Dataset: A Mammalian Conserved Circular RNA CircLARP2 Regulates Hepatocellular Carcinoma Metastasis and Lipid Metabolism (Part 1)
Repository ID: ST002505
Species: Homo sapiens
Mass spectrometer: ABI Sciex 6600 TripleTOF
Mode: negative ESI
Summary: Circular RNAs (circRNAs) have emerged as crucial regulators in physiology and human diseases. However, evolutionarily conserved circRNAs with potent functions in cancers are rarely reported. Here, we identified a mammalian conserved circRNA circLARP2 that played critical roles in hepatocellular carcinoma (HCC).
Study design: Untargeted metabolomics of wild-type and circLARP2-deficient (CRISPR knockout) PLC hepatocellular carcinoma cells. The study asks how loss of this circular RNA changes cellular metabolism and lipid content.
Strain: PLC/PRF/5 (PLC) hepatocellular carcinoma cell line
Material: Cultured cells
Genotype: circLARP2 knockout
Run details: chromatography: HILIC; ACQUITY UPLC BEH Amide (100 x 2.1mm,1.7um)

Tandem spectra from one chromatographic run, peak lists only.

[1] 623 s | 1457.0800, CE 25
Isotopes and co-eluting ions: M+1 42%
++++ 50-100% | 303.2340
+++ 20-50% | 304.2376 722.5156 723.5200
++ 5-20% | 259.2440 436.2858 437.2866
+ 0-5% | 253.2170 418.2769

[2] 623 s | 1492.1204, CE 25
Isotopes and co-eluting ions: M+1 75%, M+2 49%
++++ 50-100% | 303.2340 329.2499 748.5332
++ 5-20% | 125.1275 253.2178 259.2437 279.2341 303.1974 304.2387 305.2482 306.2516 327.2330 436.2842 462.2998 554.7871 722.5157
+ 0-5% | 263.1829 330.2538 444.2892 457.3551 531.4886 749.5365 1148.3254

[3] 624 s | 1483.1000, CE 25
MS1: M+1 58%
++++ 50-100% | 303.2340 329.2499
+++ 20-50% | 304.2374 330.2536 436.2843 748.5322 749.5330
++ 5-20% | 253.2180 255.2346 259.2450 285.2598 437.2907 462.3025 722.5132 723.5196
+ 0-5% | 78.9581 140.0116 418.2758

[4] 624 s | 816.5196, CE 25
++++ 50-100% | 255.2338 293.2498 756.5599
+++ 20-50% | 267.2340 279.2339 281.2494 303.2341 329.2502
++ 5-20% | 269.2504 280.2375 748.5338
+ 0-5% | 168.0434 241.2183 253.2187 307.2648 355.2659 480.3118

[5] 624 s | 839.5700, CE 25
++++ 50-100% | 152.9954 283.2654 303.2341 304.2377 752.5342 779.5831
+++ 20-50% | 78.9581 284.2691 329.2501 330.2521 331.2630 332.2686 419.2588 420.2607
++ 5-20% | 169.0965 259.2434 362.7320 437.2707 438.2677 452.8824 492.3519 493.3529 580.0730 738.5131 839.5692

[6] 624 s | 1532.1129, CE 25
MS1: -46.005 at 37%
++++ 50-100% | 303.2343
+++ 20-50% | 329.2505 722.5153 748.5370
++ 5-20% | 126.9347 131.9366 136.3569 181.7159 187.3669 253.2184 272.6065 279.2327 303.1981 388.7005 436.2853 556.0275 557.1844 728.5635

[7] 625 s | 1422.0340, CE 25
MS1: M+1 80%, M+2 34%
++++ 50-100% | 253.2182 303.2331
+++ 20-50% | 329.2502 722.5209 748.5375
++ 5-20% | 250.1168 292.1158 301.9517 528.5350 552.6479 672.5031 788.6475 1116.7343

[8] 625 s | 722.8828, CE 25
++++ 50-100% | 303.2340
++ 5-20% | 259.2442 304.2375 436.2845
+ 0-5% | 418.2756

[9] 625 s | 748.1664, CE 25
++++ 50-100% | 303.2341 329.2498
++ 5-20% | 241.2180 259.2445 285.2599 436.2856 462.3017
+ 0-5% | 140.0115 418.2740 444.2893 688.5313

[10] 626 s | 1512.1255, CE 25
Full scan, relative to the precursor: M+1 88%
++++ 50-100% | 255.2338 718.5419
++ 5-20% | 303.2343 480.3108
+ 0-5% | 227.2022 716.5865 717.5820 778.5596

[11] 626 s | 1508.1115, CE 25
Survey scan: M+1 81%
++++ 50-100% | 303.2340 329.2499 748.5317
++ 5-20% | 241.2166 255.2338 285.2599 436.2844 462.3016 715.5768 774.5466
+ 0-5% | 78.9581 259.2439 281.2483 418.2731 444.2911 688.5305 716.5765 744.5557

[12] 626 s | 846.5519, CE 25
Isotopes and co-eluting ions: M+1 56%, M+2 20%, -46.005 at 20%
++++ 50-100% | 112.9849
+++ 20-50% | 281.2499 357.2817

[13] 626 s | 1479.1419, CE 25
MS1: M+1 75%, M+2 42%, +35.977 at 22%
++++ 50-100% | 303.2341 329.2503 748.5336
+++ 20-50% | 715.5749
++ 5-20% | 78.9581 255.2340 259.2448 267.2354 281.2489 285.2608 301.9445 329.2937 436.2872 444.2948 462.3028 749.5396
+ 0-5% | 91.0710 121.0700 171.9469 196.0386 226.0198 241.2161 298.1660

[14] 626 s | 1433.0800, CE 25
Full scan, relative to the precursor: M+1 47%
++++ 50-100% | 253.2182
+++ 20-50% | 254.2211
++ 5-20% | 672.4972 673.5022 698.5148 699.5174
+ 0-5% | 189.8178 267.2340 368.8379 386.9985 436.2845 465.3744 741.2120 1056.9648 1136.7439

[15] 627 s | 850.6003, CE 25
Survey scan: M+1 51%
++++ 50-100% | 255.2343 327.2342 329.2503 790.5803
+++ 20-50% | 281.2498 283.2445 480.3477 744.5550
++ 5-20% | 343.2653 473.6543 579.8150

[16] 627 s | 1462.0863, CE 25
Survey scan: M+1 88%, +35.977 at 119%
++++ 50-100% | 267.2340 281.2502 728.5264
+++ 20-50% | 253.2180
++ 5-20% | 121.9362 458.2881 545.9085 702.5165

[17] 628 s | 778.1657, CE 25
++++ 50-100% | 255.2337
+++ 20-50% | 718.5418
+ 0-5% | 227.2023 480.3116

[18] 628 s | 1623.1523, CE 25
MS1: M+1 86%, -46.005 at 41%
++++ 50-100% | 863.5691
+++ 20-50% | 281.2498
++ 5-20% | 78.9583 152.9959 241.0123 283.2656 301.9505 419.2609
+ 0-5% | 85.1370 114.6134 217.7270 223.0021 301.9710 802.5880 889.5762 1076.6603

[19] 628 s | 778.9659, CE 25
++++ 50-100% | 255.2337
+++ 20-50% | 718.5425
++ 5-20% | 227.2021 256.2373 719.5458
+ 0-5% | 480.3137

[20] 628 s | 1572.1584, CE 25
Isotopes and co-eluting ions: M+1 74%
++++ 50-100% | 255.2337 281.2497 305.2495 744.5594 752.5653
++ 5-20% | 99.8870 100.9260 106.9718 118.2627 143.3544 211.7967 217.1825 223.5166 246.0950 279.2335 356.8208 427.1621 812.5816 1150.1157 1259.6414

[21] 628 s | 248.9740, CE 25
++++ 50-100% | 248.9740
+ 0-5% | 89.0146

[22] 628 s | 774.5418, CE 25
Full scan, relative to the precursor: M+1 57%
++++ 50-100% | 329.2498
+++ 20-50% | 267.2338
++ 5-20% | 253.2183 281.2491 285.2601 462.3018 714.5475 774.5470
+ 0-5% | 241.2177 444.2880

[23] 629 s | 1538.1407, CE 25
++++ 50-100% | 255.2337
+++ 20-50% | 281.2496 718.5423 744.5576
+ 0-5% | 227.2016 480.3114 716.5826 717.5837

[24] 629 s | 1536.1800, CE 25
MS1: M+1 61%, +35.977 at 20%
++++ 50-100% | 715.5786 716.5826
++ 5-20% | 78.9582 168.0427 255.2331 281.2494 329.2507 330.2538 744.5619 745.5584 775.5524
+ 0-5% | 256.2375 282.2527 776.5805

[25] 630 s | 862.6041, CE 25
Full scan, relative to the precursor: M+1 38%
++++ 50-100% | 329.2500 802.5754
+++ 20-50% | 283.2658 285.2603
++ 5-20% | 78.9581 152.9955 241.0127 281.2494 311.2967 327.2342 355.2654 419.2582 447.2924 465.2982 490.3334 581.3170 636.5787 775.5381
+ 0-5% | 106.0080 109.8661 175.0029 175.1543 194.9174 224.0695 234.2434 271.0718

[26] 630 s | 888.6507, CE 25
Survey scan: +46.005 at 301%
++++ 50-100% | 89.0236 101.0237 113.0238 119.0341 179.0558 888.6483
+++ 20-50% | 143.0346 161.0449 355.2660 564.5372 726.5982
++ 5-20% | 85.0286 87.0078 93.9193 97.0287 128.9588 131.0343 152.9955 221.0678 241.0130 281.2477 282.9775 283.2650 305.2519 306.7638 309.2793 337.3140 473.3110 474.7550 686.6486 708.5838 801.5472 828.5971
+ 0-5% | 78.9576

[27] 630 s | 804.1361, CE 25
++++ 50-100% | 255.2337 281.2496
+++ 20-50% | 744.5580
+ 0-5% | 168.0428 480.3132

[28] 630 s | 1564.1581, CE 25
++++ 50-100% | 255.2338 281.2495 744.5580
++ 5-20% | 480.3116
+ 0-5% | 804.5807

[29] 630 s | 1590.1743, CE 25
++++ 50-100% | 281.2496
+++ 20-50% | 255.2338 744.5587 770.5738
+ 0-5% | 506.3287

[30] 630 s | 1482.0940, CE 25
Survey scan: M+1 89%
++++ 50-100% | 303.2340
+++ 20-50% | 722.5163
++ 5-20% | 259.2426 436.2855
+ 0-5% | 79.8754 112.0633 225.1134 920.7571

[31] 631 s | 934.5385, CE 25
++++ 50-100% | 174.9560 888.6452
+++ 20-50% | 89.0235 101.0236 146.9612
++ 5-20% | 113.0236 119.0345 143.0349 161.0452 179.0564 564.5389 708.5823 726.5953
+ 0-5% | 118.9657 346.0866 361.0481

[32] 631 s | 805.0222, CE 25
++++ 50-100% | 281.2496
+++ 20-50% | 255.2337 744.5578
++ 5-20% | 282.2529 745.5601
+ 0-5% | 168.0431 256.2369 480.3111

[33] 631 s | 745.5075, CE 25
++++ 50-100% | 255.2338 281.2496 282.2530
+++ 20-50% | 256.2371
+ 0-5% | 168.0430 480.3112 481.3154

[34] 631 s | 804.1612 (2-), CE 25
++++ 50-100% | 281.2496 744.5580
+++ 20-50% | 255.2338
++ 5-20% | 480.3123

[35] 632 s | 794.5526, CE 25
++++ 50-100% | 281.2494
+++ 20-50% | 255.2338 305.2494 744.5565
++ 5-20% | 303.2326
+ 0-5% | 168.0426 283.2654

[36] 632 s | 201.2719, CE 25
++++ 50-100% | 118.4870 119.4525 127.0392 130.0968 132.1041

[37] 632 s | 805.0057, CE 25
++++ 50-100% | 281.2496
+++ 20-50% | 255.2338 744.5591
++ 5-20% | 256.2367 282.2529 480.3110 745.5597

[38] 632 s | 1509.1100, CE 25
++++ 50-100% | 303.2339 329.2502 748.5337 749.5333
+++ 20-50% | 304.2362
++ 5-20% | 77.0086 227.8722 255.2325 281.2501 330.2518 378.0316 419.8072 435.7667 436.2857 462.2987 662.0001 744.5667 838.4023 1128.5012 1433.1372
+ 0-5% | 87.0132

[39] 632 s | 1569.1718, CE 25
++++ 50-100% | 281.2495 282.2532 746.5651
+++ 20-50% | 255.2348 256.2367 283.2557 745.5570 747.5690 748.5703
++ 5-20% | 95.9729 132.8848 156.9437 160.6024 192.3819 214.7345 257.2416 284.2594 310.4403 744.5574 963.0422 990.5950 1200.6388

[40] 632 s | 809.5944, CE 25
++++ 50-100% | 256.2366 281.2484 282.2526 283.2562 749.5709
+++ 20-50% | 255.2344 257.2412 284.2584
++ 5-20% | 116.0902 124.8426 258.2431 285.2604 493.8503 747.5729 748.5666
